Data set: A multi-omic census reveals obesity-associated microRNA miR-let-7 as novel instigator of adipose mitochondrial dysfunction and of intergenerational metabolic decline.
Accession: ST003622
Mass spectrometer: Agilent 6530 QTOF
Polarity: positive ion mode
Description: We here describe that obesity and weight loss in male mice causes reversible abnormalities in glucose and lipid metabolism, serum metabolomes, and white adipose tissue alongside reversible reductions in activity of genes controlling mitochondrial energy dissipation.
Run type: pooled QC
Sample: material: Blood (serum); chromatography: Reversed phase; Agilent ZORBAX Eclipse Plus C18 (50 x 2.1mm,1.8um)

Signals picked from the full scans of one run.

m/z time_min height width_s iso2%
163.096 3.79 4.6e3 2 -
363.142 3.80 7.0e4 2 -
385.124 3.80 2.7e4 2 -
253.066 3.80 1.6e4 2 -
407.107 3.81 6.9e3 2 -
520.275 3.82 1.1e5 2 -
1039.541 3.82 9.8e3 2 18
531.266 3.82 6.3e3 2 -
340.198 3.82 4.5e3 2 -
232.155 3.83 6.8e4 2 2
277.126 3.83 5.0e3 4 -
248.097 3.84 6.6e3 2 -
279.134 3.85 4.5e3 4 -
368.094 3.87 4.6e3 2 -
232.155 3.89 2.6e5 2 2
100.076 3.91 8.6e4 11 -
122.055 3.91 1.2e4 120 -
407.168 3.92 7.3e4 2 4
429.150 3.92 3.6e4 2 5
521.223 3.92 7.7e3 2 -
451.132 3.93 7.5e3 2 -
140.068 3.94 6.0e3 4 -
346.148 3.94 1.3e4 2 -
275.110 3.95 1.1e4 2 -
324.166 3.95 5.0e3 2 -
187.088 3.95 1.5e4 2 -
618.310 3.95 7.2e3 2 -
288.192 3.95 5.8e3 2 -
367.150 3.96 1.8e4 3 -
261.132 3.98 4.2e5 2 -
239.150 3.98 3.3e5 2 2
256.176 3.98 1.5e5 2 2
277.106 3.98 2.6e4 2 8
245.100 4.00 6.1e3 2 -
253.129 4.01 6.6e4 2 2
270.155 4.01 6.2e4 2 -
549.212 4.01 8.5e3 1 -
275.111 4.01 2.1e5 2 -
291.084 4.01 2.4e4 2 -
297.093 4.01 9.8e3 2 -
527.590 4.01 5.4e3 2 -
457.218 4.02 1.5e4 2 -
790.880 4.02 4.8e3 3 -
205.098 4.02 1.8e6 2 1
188.072 4.02 6.4e5 2 1
409.187 4.02 4.3e4 2 5
146.061 4.02 3.1e4 2 -
159.092 4.02 2.5e4 2 -
132.081 4.02 1.9e4 2 -
144.081 4.02 1.6e4 2 -
227.079 4.02 1.3e4 2 -
143.072 4.02 1.2e4 2 -
118.068 4.02 1.1e4 1 -
130.065 4.02 1.1e4 2 -
495.159 4.02 8.1e3 1 -
979.945 4.02 6.9e3 2 -
170.060 4.02 6.1e3 2 -
667.196 4.02 5.7e3 2 -
653.634 4.02 5.3e3 2 -
115.056 4.02 5.0e3 1 -
142.065 4.02 4.7e3 2 -
473.176 4.03 7.2e4 2 4
451.194 4.03 4.8e4 2 5
489.150 4.03 9.6e3 2 -
443.239 4.03 4.3e3 2 -
898.920 4.04 2.3e5 2 -
925.880 4.04 7.8e3 2 -
599.617 4.05 2.3e5 2 -
909.910 4.05 1.5e4 2 -
289.090 4.05 7.4e3 2 -
617.590 4.05 5.1e3 3 -
463.445 4.05 4.3e3 3 -
457.758 4.07 7.5e3 2 -
914.503 4.07 5.3e3 2 15
465.176 4.07 4.9e3 2 -
565.934 4.07 1.2e4 2 -
848.394 4.07 6.7e3 2 -
261.145 4.08 7.2e4 2 2
390.173 4.08 5.1e3 2 -
341.043 4.08 4.5e3 2 -
344.211 4.09 5.6e3 2 -
849.343 4.10 2.6e4 2 -
889.323 4.10 1.9e4 2 -
900.315 4.10 9.9e3 2 -
367.151 4.10 1.4e4 2 -
517.202 4.11 3.9e4 2 6
495.220 4.11 4.4e4 2 5
512.247 4.11 4.4e3 2 -
300.203 4.12 2.6e5 2 2
305.158 4.12 2.3e5 2 3
283.176 4.12 1.2e5 2 3
321.133 4.12 1.8e4 2 10
318.169 4.12 1.5e4 2 -
476.749 4.12 9.2e3 2 -
196.097 4.13 4.3e3 2 -
314.182 4.15 1.2e5 2 3
319.138 4.16 1.7e5 2 4
297.155 4.16 4.1e4 2 -
335.111 4.16 1.4e4 2 10
341.119 4.16 1.3e4 2 4
289.126 4.16 9.1e3 2 -
407.160 4.16 5.5e3 2 -
539.246 4.18 4.1e4 2 6
556.272 4.18 1.7e4 2 6
231.121 4.18 8.5e3 2 -
209.139 4.18 7.3e3 2 -
158.082 4.18 4.7e3 2 -
561.228 4.19 4.0e4 2 6
295.130 4.19 2.4e4 2 -
275.146 4.21 6.2e3 2 -
232.095 4.21 1.2e4 2 -
344.229 4.22 2.2e5 2 3
349.184 4.22 9.2e4 2 3
327.202 4.22 3.9e4 2 -
365.157 4.22 1.3e4 2 -
210.113 4.22 1.3e4 2 -
901.895 4.22 9.4e3 2 -
192.070 4.22 5.3e3 2 -
318.200 4.22 1.9e4 2 -
712.829 4.22 5.5e3 2 -
246.171 4.23 1.3e4 2 -
565.554 4.23 4.8e3 3 -
820.869 4.24 2.5e5 2 -
831.860 4.24 2.0e4 2 -
547.582 4.24 1.1e4 2 -
498.255 4.24 4.5e3 2 -
771.293 4.24 4.3e4 3 -
476.271 4.24 2.1e4 2 -
830.245 4.24 4.4e3 3 -
605.254 4.25 2.5e4 2 8
583.272 4.25 1.5e4 2 8
600.298 4.25 1.4e4 2 5
782.284 4.25 6.8e3 3 -
634.340 4.25 5.8e3 2 -
811.271 4.25 4.6e3 3 -
729.368 4.26 1.1e4 2 -
838.230 4.26 8.8e3 3 -
823.254 4.26 5.3e3 3 -
547.307 4.26 4.5e3 2 -
358.208 4.26 1.0e5 2 3
341.181 4.26 1.4e4 2 -
379.138 4.26 9.2e3 3 -
363.163 4.27 8.1e4 3 4
160.097 4.27 7.5e3 2 -
333.152 4.27 6.1e3 2 -
246.170 4.28 2.0e4 2 -
770.345 4.28 1.1e4 2 -
328.197 4.28 5.9e3 2 -
130.159 4.28 1.8e4 4 -
577.763 4.28 1.3e4 2 -
276.127 4.28 1.0e4 2 -
317.121 4.28 8.2e3 2 -
217.098 4.29 2.2e4 2 -
419.730 4.29 4.5e3 2 -
595.070 4.29 5.8e3 2 -
792.759 4.29 4.7e3 2 -
595.321 4.29 4.7e3 2 -
388.254 4.30 1.3e5 2 4
393.210 4.30 3.9e4 2 4
649.280 4.30 1.5e4 2 8
644.325 4.30 1.4e4 2 7
627.298 4.30 1.2e4 2 9
409.183 4.30 6.5e3 2 -
377.182 4.30 5.5e3 1 -
371.228 4.31 1.2e4 2 -
270.191 4.33 1.2e4 2 -
275.147 4.33 8.7e3 2 -
253.165 4.33 6.5e3 2 -
334.141 4.34 7.8e3 2 -
423.163 4.34 7.9e3 2 10
402.234 4.35 8.3e4 2 4
407.190 4.35 4.4e4 2 4
260.090 4.35 2.7e4 3 -
429.172 4.35 9.2e3 2 -
497.190 4.35 9.0e3 2 8
385.207 4.35 6.2e3 2 -
220.097 4.35 1.7e4 3 2
347.158 4.36 7.8e3 2 -
688.351 4.36 7.5e3 2 15
693.307 4.36 7.4e3 2 8
671.324 4.36 4.8e3 2 -
336.167 4.36 4.6e3 2 -
372.222 4.37 7.0e3 2 -
166.086 4.38 1.1e4 2 -
432.281 4.38 5.9e4 2 5
437.235 4.38 1.8e4 2 -
308.033 4.38 1.6e4 2 -
160.098 4.38 8.0e3 1 -
330.015 4.38 7.9e3 2 -
361.148 4.39 6.3e3 2 -
356.192 4.39 4.7e3 2 -
160.133 4.40 1.4e4 2 -
122.060 4.40 4.6e4 2 -
369.170 4.40 6.5e3 3 -
369.173 4.41 7.1e3 3 -
366.693 4.41 6.3e3 2 -
802.903 4.42 1.5e4 2 -
446.260 4.42 4.0e4 2 4
451.215 4.43 1.8e4 2 6
275.102 4.43 7.2e3 2 -
289.162 4.43 4.4e3 3 -
149.024 4.43 6.6e3 2 -
314.217 4.44 7.2e3 2 -
476.307 4.44 3.1e4 2 -
481.262 4.44 8.5e3 2 -
416.249 4.44 5.0e3 2 -
388.706 4.45 5.3e3 2 -
391.184 4.45 4.8e3 2 -
215.126 4.46 4.9e4 3 -
193.144 4.46 1.8e4 4 -
490.285 4.49 1.9e4 2 -
495.241 4.49 9.0e3 2 -
223.154 4.49 5.5e3 2 -
180.066 4.50 2.1e4 2 -
105.035 4.50 8.2e3 2 -
279.169 4.50 6.2e3 3 -
520.332 4.50 1.6e4 2 -
525.288 4.50 5.3e3 2 -
279.172 4.50 4.7e3 2 -
298.164 4.52 5.0e3 2 -
534.312 4.54 9.2e3 2 9
564.360 4.55 8.6e3 2 -
977.493 4.55 7.0e3 2 -
977.246 4.55 6.4e3 3 -
176.038 4.56 5.5e3 2 -
905.228 4.57 9.0e3 3 -
905.433 4.57 8.2e3 4 -
905.628 4.57 7.1e3 2 -
905.028 4.57 6.3e3 3 -
905.827 4.57 4.9e3 3 -
210.111 4.58 2.4e4 2 -
754.526 4.58 1.0e4 3 -
170.118 4.58 9.3e3 2 -
754.357 4.58 8.9e3 2 -
188.129 4.58 8.1e3 2 -
271.117 4.59 5.1e3 2 -
608.385 4.60 6.5e3 2 -
116.071 4.60 4.4e3 4 -
263.069 4.61 7.5e4 2 -
285.050 4.61 1.7e4 2 -
525.130 4.61 7.5e3 2 -
226.105 4.61 5.4e3 2 -
652.410 4.64 4.4e3 2 -
941.456 4.66 4.8e3 2 -
260.186 4.66 4.0e4 2 -
427.197 4.66 1.1e4 2 -
137.132 4.67 5.5e3 3 -
194.082 4.67 2.1e4 2 -
226.144 4.71 1.0e4 2 -
174.113 4.71 8.9e3 3 -
266.137 4.71 6.6e3 2 -
474.287 4.71 4.4e3 2 -
312.142 4.72 1.4e4 2 -
290.160 4.73 4.7e3 2 -
351.060 4.78 5.0e3 4 -
329.077 4.79 1.5e5 3 2
651.132 4.79 1.2e4 2 12
361.014 4.79 8.7e3 3 -
181.011 4.79 4.6e3 3 -
995.168 4.79 4.4e3 2 -
307.096 4.80 4.4e5 3 2
613.182 4.80 1.5e5 2 6
635.163 4.80 9.1e4 2 9
657.145 4.80 4.1e4 2 7
345.048 4.80 1.4e4 3 10
667.100 4.80 1.1e4 2 14
973.188 4.80 7.4e3 2 19
673.118 4.80 6.1e3 2 25
985.210 4.80 4.8e3 2 19
304.192 4.80 2.1e4 2 -
417.130 4.80 4.4e3 2 -
296.150 4.81 5.4e3 2 -
811.402 4.82 1.5e4 2 16
833.383 4.82 5.0e3 2 24
933.460 4.83 1.7e5 2 -
622.643 4.83 5.5e4 2 -
944.450 4.83 4.3e4 2 -
952.435 4.83 6.1e3 2 -
630.303 4.83 5.2e3 2 -
955.440 4.83 7.7e3 2 -
983.489 4.86 7.3e3 2 -
285.132 4.86 5.9e3 2 -
983.614 4.87 4.6e3 3 -
376.137 4.88 6.6e3 2 -
417.132 4.88 4.8e3 2 -
981.049 4.90 7.9e3 2 -
980.908 4.90 6.9e3 2 -
980.765 4.90 4.9e3 2 -
174.113 4.90 6.3e3 2 -
981.178 4.90 5.2e3 2 -
373.104 4.91 6.0e4 3 3
389.076 4.91 5.0e3 3 8
351.121 4.92 9.5e4 4 3
701.235 4.92 1.1e4 2 8
351.123 4.92 9.5e4 2 3
395.148 5.01 4.0e5 2 3
417.130 5.01 2.7e5 3 3
833.250 5.01 2.6e4 2 11
789.285 5.01 2.2e4 2 -
433.103 5.01 2.0e4 3 9
811.267 5.01 5.5e3 2 18
849.225 5.02 4.7e3 3 21
845.386 5.03 9.6e3 2 21
439.112 5.03 6.6e3 3 -
439.174 5.08 4.6e5 2 4
461.156 5.08 2.8e5 3 4
477.128 5.08 2.3e4 3 10
921.302 5.08 1.9e4 2 13
483.138 5.09 8.4e3 3 -
308.150 5.09 6.8e3 2 -
330.131 5.09 4.4e3 2 -
483.201 5.15 2.9e5 2 4
505.183 5.15 2.0e5 3 4
521.155 5.15 1.8e4 3 12
1009.354 5.15 5.0e3 2 -
527.227 5.19 3.6e5 2 5
549.209 5.19 2.0e5 3 5
544.253 5.19 3.8e4 2 6
565.181 5.19 2.1e4 3 -
571.252 5.24 2.0e5 2 6
593.234 5.24 1.3e5 2 6
588.279 5.24 9.0e4 2 6
609.207 5.24 1.4e4 2 15
615.216 5.24 3.1e4 2 -
659.243 5.27 1.9e4 2 6
632.306 5.28 8.8e4 2 7
615.278 5.28 8.0e4 2 7
637.261 5.28 7.8e4 3 7
653.233 5.28 9.2e3 2 14
207.160 5.28 2.6e4 2 -
229.141 5.28 1.2e4 2 -
224.186 5.28 1.0e4 2 -
676.331 5.30 5.4e4 2 8
697.259 5.30 5.1e3 2 -
681.286 5.31 4.7e4 2 10
720.356 5.33 2.9e4 2 10
725.312 5.33 2.2e4 2 9
703.327 5.33 1.5e4 2 -
769.338 5.35 7.3e3 2 -
764.383 5.36 9.3e3 2 -
183.101 5.36 5.4e3 2 -
244.155 5.44 1.5e5 2 2
227.128 5.44 1.4e5 2 2
249.110 5.44 1.1e5 2 2
265.084 5.44 1.2e4 2 11
165.091 5.44 8.2e3 2 -
121.052 5.45 2.9e4 20 -
191.070 5.47 3.7e4 2 1
209.081 5.47 1.9e4 2 -
271.155 5.49 2.7e5 2 2
288.181 5.49 2.7e5 2 2
293.137 5.49 2.3e5 2 2
309.110 5.49 1.9e4 2 10
332.208 5.52 5.1e5 2 3
337.163 5.52 2.9e5 2 3
315.181 5.52 1.5e5 2 3
353.136 5.52 2.4e4 2 -
376.235 5.55 5.0e5 2 3
381.190 5.55 2.1e5 2 3
359.207 5.55 6.7e4 2 3
397.163 5.55 2.2e4 2 11
307.116 5.55 4.7e3 2 -
302.160 5.56 5.0e3 2 -
420.261 5.57 4.4e5 2 4
425.215 5.57 1.1e5 2 4
403.233 5.57 3.3e4 2 -
441.189 5.57 2.1e4 2 -
346.187 5.58 4.5e3 3 -
351.142 5.58 4.5e3 2 -
485.214 5.58 1.6e4 2 -
464.286 5.59 2.7e5 2 5
469.241 5.59 5.6e4 2 5
447.259 5.59 1.4e4 2 -
508.312 5.60 1.3e5 2 6
513.267 5.60 2.6e4 2 6
529.241 5.60 8.4e3 2 14
491.286 5.60 5.3e3 2 -
552.339 5.61 5.5e4 2 7
557.294 5.61 1.1e4 2 8
596.364 5.62 2.0e4 2 7
434.238 5.62 4.4e3 2 -
640.390 5.63 5.7e3 2 -
244.191 5.63 1.1e4 2 -
266.173 5.63 8.6e3 2 -
226.180 5.63 5.1e3 2 -
406.203 5.69 4.4e3 2 -
274.274 5.70 2.4e4 2 -
175.075 5.72 8.5e3 2 -
193.086 5.72 5.3e3 2 -
343.296 5.88 1.0e4 2 -
365.278 5.88 1.0e4 2 -
228.269 5.90 5.8e4 2 -
256.300 5.92 2.9e4 2 -
616.177 5.92 8.2e3 3 9
559.171 5.98 4.4e3 4 -
448.254 6.00 4.4e3 2 -
404.228 6.01 6.5e3 2 -
302.305 6.01 4.7e3 2 -
360.203 6.01 1.0e4 2 -
316.176 6.03 1.2e4 2 -
